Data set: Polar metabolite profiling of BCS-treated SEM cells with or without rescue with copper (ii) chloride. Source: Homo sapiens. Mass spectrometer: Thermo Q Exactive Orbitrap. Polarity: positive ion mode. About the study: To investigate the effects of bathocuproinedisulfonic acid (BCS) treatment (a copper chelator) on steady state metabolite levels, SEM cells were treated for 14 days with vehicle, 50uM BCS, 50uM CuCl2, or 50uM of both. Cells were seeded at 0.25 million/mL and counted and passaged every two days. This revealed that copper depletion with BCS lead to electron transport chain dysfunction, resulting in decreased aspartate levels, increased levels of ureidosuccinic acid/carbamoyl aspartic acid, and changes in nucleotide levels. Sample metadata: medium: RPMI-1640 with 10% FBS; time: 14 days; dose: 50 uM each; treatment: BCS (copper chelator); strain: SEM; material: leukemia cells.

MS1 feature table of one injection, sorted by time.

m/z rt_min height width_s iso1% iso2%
760.577 6.01 1.7e5 37 55 -
127.073 6.01 1.5e5 15 - -
128.107 6.01 1.1e5 65 - -
311.179 6.01 8.4e4 37 - -
288.107 6.01 7.5e4 6 - -
216.196 6.01 7.4e4 26 - -
159.113 6.01 7.2e4 13 - -
346.148 6.03 8.3e5 20 22 -
353.166 6.03 6.2e5 19 - -
204.087 6.03 4.7e5 37 - -
154.097 6.03 4.4e5 22 - -
239.149 6.03 2.3e5 140 - -
131.081 6.03 2.3e5 19 - -
138.122 6.03 2.0e5 15 - -
90.547 6.03 1.7e5 29 - -
788.609 6.03 1.6e5 34 46 -
211.169 6.03 1.2e5 82 - -
182.190 6.03 1.2e5 37 - -
173.128 6.03 1.2e5 38 - -
168.090 6.03 1.2e5 16 - -
304.248 6.03 1.1e5 90 - -
193.159 6.03 1.1e5 43 - -
74.087 6.03 1.0e5 13 - -
158.081 6.03 9.8e4 34 - -
208.170 6.03 9.7e4 21 - -
115.075 6.03 9.5e4 107 - -
73.065 6.03 9.2e4 68 - -
252.997 6.03 8.2e4 31 - -
312.126 6.03 8.1e4 43 - -
173.044 6.06 4.7e5 40 - -
124.087 6.06 3.1e5 100 - -
259.092 6.06 2.1e5 22 - -
400.242 6.06 1.4e5 44 - -
448.231 6.06 1.3e5 46 - -
254.084 6.06 1.3e5 56 - -
173.056 6.06 1.3e5 20 - -
209.154 6.06 1.2e5 63 - -
144.102 6.06 1.1e5 35 - -
363.026 6.06 1.0e5 35 - -
327.077 6.06 8.6e4 43 - -
212.085 6.06 8.1e4 34 - -
155.034 6.08 4.8e5 37 - -
435.937 6.08 3.6e5 37 - -
436.930 6.08 3.2e5 43 - -
72.044 6.08 2.9e5 29 - -
374.143 6.08 2.2e5 22 - -
133.072 6.08 1.5e5 13 - -
147.080 6.08 1.3e5 68 - -
276.195 6.08 1.3e5 32 - -
818.926 6.08 1.3e5 28 - -
198.112 6.08 1.0e5 16 - -
365.205 6.08 1.0e5 57 - -
198.149 6.08 1.0e5 59 - -
401.986 6.08 9.8e4 88 - -
180.146 6.08 9.1e4 18 - -
212.087 6.08 8.7e4 10 - -
282.115 6.08 8.6e4 42 - -
353.021 6.08 8.0e4 13 - -
98.984 6.08 7.9e4 22 - -
116.143 6.08 7.7e4 18 - -
162.076 6.11 3.7e5 28 - -
486.026 6.11 3.5e5 21 - -
91.107 6.11 2.3e5 18 - -
830.903 6.11 1.6e5 59 - -
89.060 6.11 1.4e5 142 - -
365.090 6.11 1.3e5 23 - -
187.060 6.11 1.1e5 48 - -
177.055 6.11 1.1e5 65 - -
352.320 6.11 1.0e5 76 - -
240.142 6.11 9.6e4 62 - -
137.096 6.11 9.3e4 25 - -
350.156 6.11 8.4e4 18 - -
136.076 6.11 7.7e4 10 - -
123.117 6.11 7.4e4 69 - -
394.169 6.11 7.1e4 10 - -
175.148 6.11 6.8e4 37 - -
139.115 6.13 3.0e5 13 - -
219.057 6.13 2.0e5 44 - -
381.160 6.13 1.8e5 19 - -
200.165 6.13 1.2e5 65 - -
198.185 6.13 1.2e5 66 - -
452.321 6.13 1.1e5 162 - -
445.176 6.13 1.1e5 60 - -
326.105 6.13 1.1e5 40 - -
140.071 6.13 8.8e4 50 - -
152.082 6.13 8.7e4 25 - -
230.175 6.13 8.7e4 25 - -
250.988 6.13 8.0e4 13 - -
195.088 6.13 7.7e4 16 - -
336.325 6.13 7.0e4 31 - -
817.929 6.15 3.2e5 35 - -
377.165 6.15 1.8e5 51 - -
231.134 6.15 1.6e5 15 - -
139.125 6.15 1.5e5 10 - -
396.197 6.15 1.2e5 69 - -
188.128 6.15 1.2e5 145 - -
134.081 6.15 8.8e4 16 - -
248.149 6.18 8.8e4 12 - -
330.336 6.18 6.8e4 31 - -
139.050 6.20 1.1e5 47 - -
